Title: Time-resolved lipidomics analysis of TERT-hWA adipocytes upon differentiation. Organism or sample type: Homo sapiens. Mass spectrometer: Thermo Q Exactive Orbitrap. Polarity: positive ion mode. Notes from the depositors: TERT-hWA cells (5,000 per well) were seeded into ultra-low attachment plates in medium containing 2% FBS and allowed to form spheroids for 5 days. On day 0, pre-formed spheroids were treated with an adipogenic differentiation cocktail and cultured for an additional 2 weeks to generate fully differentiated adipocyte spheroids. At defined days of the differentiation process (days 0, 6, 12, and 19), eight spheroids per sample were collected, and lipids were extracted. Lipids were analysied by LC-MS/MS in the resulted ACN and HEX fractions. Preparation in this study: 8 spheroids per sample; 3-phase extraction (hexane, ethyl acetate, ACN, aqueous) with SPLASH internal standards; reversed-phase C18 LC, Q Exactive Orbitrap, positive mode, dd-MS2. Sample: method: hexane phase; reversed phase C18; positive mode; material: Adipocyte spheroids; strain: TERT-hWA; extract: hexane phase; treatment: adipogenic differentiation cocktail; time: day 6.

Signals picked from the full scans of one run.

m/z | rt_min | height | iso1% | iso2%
432.2816 | 25.66 | 4.5e4 | - | -
280.1758 | 25.66 | 3.8e4 | - | -
257.2114 | 25.66 | 3.8e4 | - | -
612.8798 | 25.71 | 7.1e4 | - | -
332.3317 | 25.71 | 5.0e4 | - | -
498.4009 | 25.71 | 4.8e4 | - | -
286.2744 | 25.71 | 4.7e4 | - | -
272.2226 | 25.75 | 5.4e4 | - | -
555.4667 | 25.75 | 4.6e4 | - | -
323.1472 | 25.84 | 5.4e4 | - | -
335.2563 | 25.84 | 5.0e4 | - | -
415.3168 | 25.84 | 4.5e4 | - | -
288.2174 | 25.84 | 4.3e4 | - | -
328.2488 | 25.84 | 4.2e4 | - | -
470.3344 | 25.84 | 4.2e4 | - | -
307.2254 | 25.84 | 3.7e4 | - | -
810.7521 | 25.84 | 3.6e4 | - | -
304.1759 | 25.88 | 5.4e4 | - | -
257.1751 | 25.88 | 4.2e4 | - | -
464.2932 | 25.88 | 4.0e4 | - | -
355.2892 | 25.97 | 5.6e4 | - | -
402.3584 | 25.97 | 5.0e4 | - | -
766.5819 | 25.97 | 3.5e4 | - | -
379.2530 | 26.02 | 4.4e4 | - | -
300.2540 | 26.02 | 4.1e4 | - | -
311.1846 | 26.06 | 5.3e4 | - | -
571.4354 | 26.06 | 4.9e4 | - | -
334.1865 | 26.06 | 4.7e4 | - | -
291.1938 | 26.06 | 4.3e4 | - | -
761.2216 | 26.11 | 4.1e4 | - | -
419.3523 | 26.11 | 4.1e4 | - | -
341.0942 | 26.15 | 4.5e4 | - | -
290.1602 | 26.19 | 3.7e4 | - | -
485.3600 | 26.24 | 5.0e4 | - | -
499.9056 | 26.24 | 4.0e4 | - | -
253.1206 | 26.24 | 3.7e4 | - | -
356.3893 | 26.28 | 4.5e4 | - | -
279.1435 | 26.28 | 4.0e4 | - | -
670.8387 | 26.33 | 5.1e4 | - | -
322.2230 | 26.37 | 4.7e4 | - | -
286.2745 | 26.42 | 5.0e4 | - | -
258.1706 | 26.42 | 5.0e4 | - | -
462.1473 | 26.46 | 6.4e4 | - | -
300.2171 | 26.50 | 4.8e4 | - | -
409.9185 | 26.50 | 4.4e4 | - | -
773.2757 | 26.55 | 6.1e4 | - | -
291.1570 | 26.55 | 4.5e4 | - | -
478.9277 | 26.55 | 4.3e4 | - | -
352.2483 | 26.59 | 1.2e5 | - | -
493.8947 | 26.59 | 4.3e4 | - | -
307.2479 | 26.59 | 4.0e4 | - | -
497.4252 | 26.64 | 7.1e4 | - | -
406.7862 | 26.64 | 5.4e4 | - | -
368.2649 | 26.64 | 4.6e4 | - | -
328.2487 | 26.64 | 4.5e4 | - | -
355.2893 | 26.64 | 4.5e4 | - | -
363.2315 | 26.64 | 3.8e4 | - | -
317.1363 | 26.68 | 3.7e4 | - | -
422.3270 | 26.72 | 1.0e5 | - | -
701.2561 | 26.72 | 5.0e4 | - | -
555.4667 | 26.72 | 4.8e4 | - | -
332.3315 | 26.72 | 4.4e4 | - | -
310.2004 | 26.72 | 4.3e4 | - | -
328.0819 | 26.77 | 1.9e5 | - | -
341.9303 | 26.77 | 5.1e4 | - | -
283.1756 | 26.81 | 5.2e4 | - | -
363.3112 | 26.81 | 4.8e4 | - | -
670.8381 | 26.81 | 4.1e4 | - | -
363.1722 | 26.86 | 1.5e5 | - | -
310.2230 | 26.86 | 1.2e5 | - | -
538.1454 | 26.86 | 5.0e4 | - | -
311.2206 | 26.86 | 4.9e4 | - | -
267.2688 | 26.86 | 4.5e4 | - | -
391.3113 | 26.86 | 4.0e4 | - | -
285.2985 | 26.90 | 6.8e4 | - | -
259.2055 | 26.90 | 4.9e4 | - | -
411.1728 | 26.95 | 1.4e5 | - | -
304.1758 | 26.95 | 6.2e4 | - | -
298.2461 | 26.95 | 5.9e4 | - | -
497.8317 | 26.95 | 4.3e4 | - | -
638.6572 | 26.99 | 7.0e4 | - | -
391.2584 | 26.99 | 4.7e4 | - | -
688.2015 | 26.99 | 4.5e4 | - | -
288.2538 | 26.99 | 4.3e4 | - | -
441.7887 | 27.03 | 9.2e4 | - | -
422.2905 | 27.03 | 7.1e4 | - | -
368.2923 | 27.03 | 6.6e4 | - | -
378.2129 | 27.03 | 6.5e4 | - | -
279.1436 | 27.03 | 4.3e4 | - | -
343.1318 | 27.03 | 4.3e4 | - | -
306.3007 | 27.08 | 1.9e5 | - | -
295.2270 | 27.08 | 1.0e5 | - | -
493.4452 | 27.08 | 7.2e4 | - | -
334.8374 | 27.08 | 6.9e4 | - | -
387.1362 | 27.08 | 6.2e4 | - | -
325.1994 | 27.08 | 5.7e4 | - | -
364.2338 | 27.08 | 5.3e4 | - | -
672.5262 | 27.08 | 5.1e4 | - | -
356.2796 | 27.12 | 1.2e5 | - | -
321.2408 | 27.12 | 7.3e4 | - | -
256.8211 | 27.12 | 6.0e4 | - | -
263.0819 | 27.12 | 5.4e4 | - | -
649.4666 | 27.12 | 5.1e4 | - | -
355.2820 | 27.12 | 4.4e4 | - | -
417.8185 | 27.12 | 4.2e4 | - | -
272.1860 | 27.17 | 1.5e5 | - | -
309.2276 | 27.17 | 1.5e5 | - | -
318.1914 | 27.17 | 8.9e4 | - | -
371.1629 | 27.17 | 8.1e4 | - | -
278.1318 | 27.17 | 6.8e4 | - | -
274.1648 | 27.17 | 6.6e4 | - | -
284.2224 | 27.17 | 5.2e4 | - | -
257.1852 | 27.17 | 4.8e4 | - | -
761.2219 | 27.17 | 4.8e4 | - | -
539.5429 | 27.17 | 4.7e4 | - | -
539.1643 | 27.17 | 4.6e4 | - | -
532.4809 | 27.17 | 4.1e4 | - | -
444.4055 | 27.17 | 3.7e4 | - | -
492.4421 | 27.21 | 1.8e5 | - | -
493.4092 | 27.21 | 1.4e5 | - | -
460.3065 | 27.21 | 7.8e4 | - | -
268.1993 | 27.21 | 7.0e4 | - | -
406.7860 | 27.21 | 7.0e4 | - | -
338.3421 | 27.21 | 6.2e4 | - | -
415.3168 | 27.21 | 5.7e4 | - | -
519.3608 | 27.21 | 5.6e4 | - | -
264.8529 | 27.21 | 5.4e4 | - | -
282.2797 | 27.21 | 5.0e4 | - | -
371.1015 | 27.21 | 4.9e4 | - | -
322.2229 | 27.21 | 4.6e4 | - | -
666.6880 | 27.25 | 5.7e4 | - | -
258.1705 | 27.25 | 4.8e4 | - | -
291.1945 | 27.25 | 4.5e4 | - | -
429.3197 | 27.25 | 4.1e4 | - | -
276.2175 | 27.30 | 6.6e4 | - | -
297.2793 | 27.30 | 6.2e4 | - | -
377.2691 | 27.30 | 5.8e4 | - | -
601.4725 | 27.30 | 5.3e4 | - | -
251.2007 | 27.34 | 1.5e5 | - | -
300.2022 | 27.34 | 1.3e5 | - | -
281.2478 | 27.34 | 1.2e5 | - | -
313.2741 | 27.34 | 1.2e5 | - | -
269.1747 | 27.34 | 9.1e4 | - | -
594.6027 | 27.34 | 7.7e4 | - | -
332.8973 | 27.34 | 6.9e4 | - | -
311.2948 | 27.34 | 5.8e4 | - | -
361.8565 | 27.34 | 5.6e4 | - | -
585.3768 | 27.34 | 5.2e4 | - | -
432.2815 | 27.34 | 4.4e4 | - | -
439.3831 | 27.39 | 1.5e5 | - | -
370.1291 | 27.39 | 1.3e5 | - | -
261.2429 | 27.39 | 1.1e5 | - | -
362.7595 | 27.39 | 7.5e4 | - | -
263.6847 | 27.39 | 6.8e4 | - | -
295.2122 | 27.39 | 6.6e4 | - | -
363.2314 | 27.39 | 6.2e4 | - | -
277.2162 | 27.39 | 4.5e4 | - | -
585.4766 | 27.39 | 4.4e4 | - | -
468.8728 | 27.39 | 3.8e4 | - | -
269.2479 | 27.43 | 1.7e5 | - | -
256.8509 | 27.43 | 1.7e5 | - | -
531.4783 | 27.43 | 1.1e5 | - | -
339.1420 | 27.43 | 5.9e4 | - | -
266.8500 | 27.43 | 5.8e4 | - | -
567.5745 | 27.43 | 5.1e4 | - | -
407.8464 | 27.43 | 4.6e4 | - | -
280.1758 | 27.43 | 4.6e4 | - | -
339.2893 | 27.43 | 4.1e4 | - | -
562.3667 | 27.47 | 1.8e5 | - | -
414.3136 | 27.47 | 1.7e5 | - | -
289.9319 | 27.47 | 1.7e5 | - | -
257.1908 | 27.47 | 1.1e5 | - | -
322.8687 | 27.47 | 1.0e5 | - | -
284.2668 | 27.47 | 9.6e4 | - | -
326.2543 | 27.47 | 7.8e4 | - | -
271.2273 | 27.47 | 6.5e4 | - | -
488.3957 | 27.47 | 5.7e4 | - | -
336.5682 | 27.47 | 5.5e4 | - | -
304.3003 | 27.47 | 5.3e4 | - | -
874.7879 | 27.47 | 4.1e4 | - | -
876.8021 | 27.52 | 5.3e4 | - | -
309.1679 | 27.52 | 5.0e4 | - | -
254.8241 | 27.52 | 4.8e4 | - | -
444.8783 | 27.52 | 4.8e4 | - | -
311.2207 | 27.52 | 4.5e4 | - | -
262.9130 | 27.56 | 2.3e5 | - | -
335.2215 | 27.56 | 1.1e5 | - | -
445.6370 | 27.56 | 6.5e4 | 103 | -
402.3583 | 27.56 | 6.1e4 | - | -
297.1690 | 27.56 | 5.7e4 | - | -
295.2633 | 27.56 | 4.7e4 | - | -
352.3063 | 27.61 | 8.9e4 | - | -
278.2694 | 27.61 | 6.2e4 | - | -
281.2110 | 27.61 | 5.3e4 | - | -
363.2529 | 27.65 | 1.5e5 | - | -
476.4192 | 27.65 | 7.8e4 | - | -
252.0508 | 27.65 | 4.2e4 | - | -
333.3002 | 27.70 | 8.8e4 | - | -
332.8403 | 27.70 | 7.2e4 | - | -
380.8275 | 27.70 | 6.7e4 | - | -
